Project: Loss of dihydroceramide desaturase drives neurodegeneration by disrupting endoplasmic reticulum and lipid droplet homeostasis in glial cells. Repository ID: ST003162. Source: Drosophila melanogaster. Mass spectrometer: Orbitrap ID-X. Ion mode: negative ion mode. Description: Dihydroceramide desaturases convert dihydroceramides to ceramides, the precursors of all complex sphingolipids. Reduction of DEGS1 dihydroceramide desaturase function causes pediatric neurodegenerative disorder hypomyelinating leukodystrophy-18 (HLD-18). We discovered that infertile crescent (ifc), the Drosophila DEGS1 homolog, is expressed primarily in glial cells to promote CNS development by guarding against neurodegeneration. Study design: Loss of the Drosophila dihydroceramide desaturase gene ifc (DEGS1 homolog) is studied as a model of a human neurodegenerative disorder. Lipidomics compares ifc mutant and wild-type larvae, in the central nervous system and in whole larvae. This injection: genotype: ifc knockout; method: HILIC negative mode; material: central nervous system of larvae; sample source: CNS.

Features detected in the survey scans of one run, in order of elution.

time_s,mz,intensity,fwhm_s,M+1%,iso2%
117,237.092,4.7e3,15,-,-
117,279.233,3.9e3,66,-,-
117,123.056,3.5e3,33,-,-
117,130.051,3.3e3,13,-,-
117,158.036,2.6e3,11,-,-
117,107.050,2.1e3,22,-,-
117,285.271,2.1e3,13,-,-
117,255.225,1.8e3,35,-,-
119,148.040,8.3e3,17,-,-
119,136.051,4.7e3,18,-,-
119,150.987,4.1e3,6,-,-
119,195.906,2.5e3,11,-,-
121,88.040,7.8e3,27,13,-
121,136.943,7.0e3,34,-,-
121,109.041,5.5e3,17,-,-
121,123.902,4.2e3,7,-,-
121,162.031,3.3e3,26,-,-
121,144.975,2.5e3,37,-,-
121,158.126,2.1e3,61,-,-
123,111.019,1.4e4,9,-,-
123,93.034,4.3e3,18,-,-
123,661.532,3.9e3,24,-,-
125,137.024,6.1e3,9,-,-
125,91.040,2.4e3,22,-,-
126,74.024,5.2e3,35,-,-
126,111.056,3.3e3,17,-,-
128,110.025,5.0e3,22,-,-
128,129.092,3.0e3,54,-,-
128,103.015,2.1e3,18,-,-
128,151.051,1.8e3,15,-,-
130,80.917,2.2e4,7,-,-
130,78.919,1.9e4,9,-,-
130,171.139,5.3e3,15,-,-
130,85.004,3.9e3,7,-,-
130,117.046,3.0e3,74,-,-
130,360.072,2.0e3,33,-,-
132,116.927,2.0e4,13,-,-
132,134.894,3.8e3,11,-,-
132,81.046,2.8e3,11,-,-
134,137.024,1.4e4,15,-,-
134,93.035,8.4e3,19,-,-
134,142.041,4.2e3,32,-,-
134,146.046,4.2e3,15,-,-
134,155.046,3.2e3,13,-,-
134,122.036,3.1e3,20,-,-
134,99.045,3.1e3,15,-,-
134,285.271,3.0e3,13,-,-
134,117.056,2.7e3,50,-,-
134,213.186,2.5e3,67,-,-
134,94.030,2.4e3,24,-,-
134,169.849,2.2e3,19,-,-
134,92.033,2.1e3,18,-,-
136,80.916,9.4e3,13,-,-
136,172.958,6.8e3,11,-,-
136,114.019,6.0e3,20,-,-
136,109.041,5.3e3,30,-,-
136,101.061,4.8e3,13,-,-
136,112.004,4.4e3,22,-,-
136,142.917,4.2e3,9,-,-
136,127.051,3.9e3,50,-,-
136,140.919,3.7e3,22,-,-
136,254.882,3.5e3,24,-,-
136,71.014,2.4e3,20,-,-
136,178.844,2.0e3,19,-,-
136,180.842,1.9e3,19,-,-
139,78.918,6.7e3,11,-,-
139,109.942,5.4e3,7,-,-
139,100.986,4.8e3,24,-,-
139,85.004,4.4e3,13,-,-
139,101.024,4.1e3,22,-,-
139,77.014,2.0e3,28,-,-
141,169.098,6.3e3,15,-,-
141,137.035,4.8e3,15,-,-
141,125.036,4.7e3,24,-,-
141,148.051,4.6e3,33,-,-
141,171.102,4.5e3,9,-,-
141,171.067,3.9e3,7,-,-
141,139.051,3.6e3,17,-,-
141,252.884,3.6e3,19,-,-
141,124.040,3.1e3,91,-,-
141,158.036,3.0e3,33,-,-
141,113.061,2.7e3,32,-,-
141,104.025,2.4e3,28,-,-
143,172.958,8.4e3,9,-,-
143,148.040,7.6e3,50,-,-
143,120.057,6.1e3,44,-,-
143,110.940,4.6e3,9,-,-
143,135.045,4.2e3,37,-,-
143,136.040,3.6e3,48,-,-
143,154.087,3.5e3,17,-,-
143,181.014,3.1e3,7,-,-
143,157.087,2.9e3,59,-,-
143,139.938,2.7e3,9,-,-
143,156.041,2.0e3,13,-,-
143,271.228,2.0e3,48,-,-
143,111.009,2.0e3,45,-,-
145,130.931,2.0e4,70,-,-
145,117.929,1.5e4,26,-,-
145,132.929,1.0e4,65,-,-
145,136.943,9.6e3,46,-,-
145,154.947,8.5e3,33,-,-
145,195.906,6.1e3,26,-,-
145,136.051,5.9e3,32,-,-
145,336.899,5.7e3,44,-,-
145,133.041,5.7e3,19,-,-
145,93.000,5.1e3,48,-,-
145,118.041,4.5e3,19,-,-
145,168.050,4.5e3,22,-,-
145,108.020,4.4e3,26,-,-
145,123.902,4.2e3,9,-,-
145,144.056,3.9e3,30,-,-
145,145.050,3.7e3,32,-,-
145,130.051,3.6e3,47,-,-
145,162.982,3.1e3,17,-,-
145,164.072,3.1e3,64,-,-
145,135.056,2.9e3,105,-,-
145,159.066,2.8e3,28,-,-
145,185.155,2.7e3,37,-,-
145,336.328,2.7e3,50,-,-
145,245.093,2.4e3,41,-,-
145,108.045,1.9e3,30,-,-
147,99.926,1.9e4,32,-,-
147,283.259,1.5e4,33,-,-
147,272.883,7.8e3,24,-,-
147,169.098,6.3e3,20,-,-
147,101.061,5.7e3,37,-,-
147,235.954,5.7e3,42,-,-
147,137.035,5.4e3,15,-,-
147,171.139,5.3e3,28,-,-
147,118.927,3.3e3,22,-,-
147,144.020,2.9e3,11,-,-
147,100.040,2.7e3,30,-,-
147,86.025,2.3e3,22,-,-
147,254.016,2.2e3,13,-,-
147,192.911,2.1e3,20,-,-
147,100.926,1.9e3,24,-,-
149,106.041,8.9e3,144,-,-
149,194.903,5.9e3,28,-,-
149,105.046,4.2e3,32,-,-
149,102.020,4.0e3,11,-,-
149,151.051,2.8e3,35,-,-
149,143.071,2.7e3,26,-,-
149,92.033,2.6e3,32,-,-
149,196.073,2.1e3,32,-,-
149,316.890,2.0e3,24,-,-
149,145.041,1.7e3,56,-,-
150,136.890,1.9e4,32,-,-
150,115.076,3.8e3,9,-,-
150,185.082,2.7e3,45,-,-
150,71.014,2.6e3,13,-,-
150,145.051,2.6e3,39,-,-
150,181.052,2.5e3,7,-,-
150,213.149,1.8e3,78,-,-
152,141.030,4.4e3,32,-,-
154,91.040,1.1e4,13,-,-
154,125.900,3.4e3,30,-,-
154,115.040,3.2e3,22,-,-
154,94.030,2.6e3,35,-,-
154,96.985,2.5e3,13,-,-
154,136.862,1.8e3,15,-,-
156,116.072,8.5e3,54,-,-
156,136.890,7.7e3,7,-,-
156,159.031,7.5e3,26,-,-
156,96.009,7.4e3,178,-,-
156,132.900,7.3e3,11,-,-
156,92.022,6.6e3,81,-,-
156,155.046,6.0e3,9,-,-
156,156.041,5.4e3,9,-,-
156,102.056,5.3e3,22,-,-
156,302.066,5.1e3,9,-,-
156,132.020,5.0e3,20,-,-
156,112.004,4.9e3,15,-,-
156,154.947,4.9e3,18,-,-
156,171.067,4.6e3,15,-,-
156,115.076,4.2e3,15,-,-
156,81.046,3.9e3,26,-,-
156,112.040,3.7e3,35,-,-
156,71.014,3.6e3,7,-,-
156,154.087,3.6e3,15,-,-
156,115.051,2.8e3,46,-,-
156,139.938,2.7e3,26,-,-
156,117.029,2.7e3,28,-,-
156,170.024,2.4e3,13,-,-
156,84.009,2.3e3,39,-,-
156,140.025,2.2e3,88,-,-
156,103.015,2.0e3,19,-,-
158,109.942,5.8e3,15,-,-
158,167.836,5.7e3,22,-,-
158,110.025,5.4e3,28,-,-
158,162.982,4.6e3,39,-,-
158,122.024,2.6e3,26,-,-
158,156.057,2.1e3,62,-,-
158,86.025,2.1e3,17,-,-
160,134.864,5.1e3,13,-,-
160,339.199,4.2e3,7,-,-
160,164.046,3.0e3,41,-,-
160,127.040,2.8e3,39,-,-
160,173.047,2.1e3,105,-,-
160,439.877,2.1e3,24,-,-
160,126.031,1.9e3,69,-,-
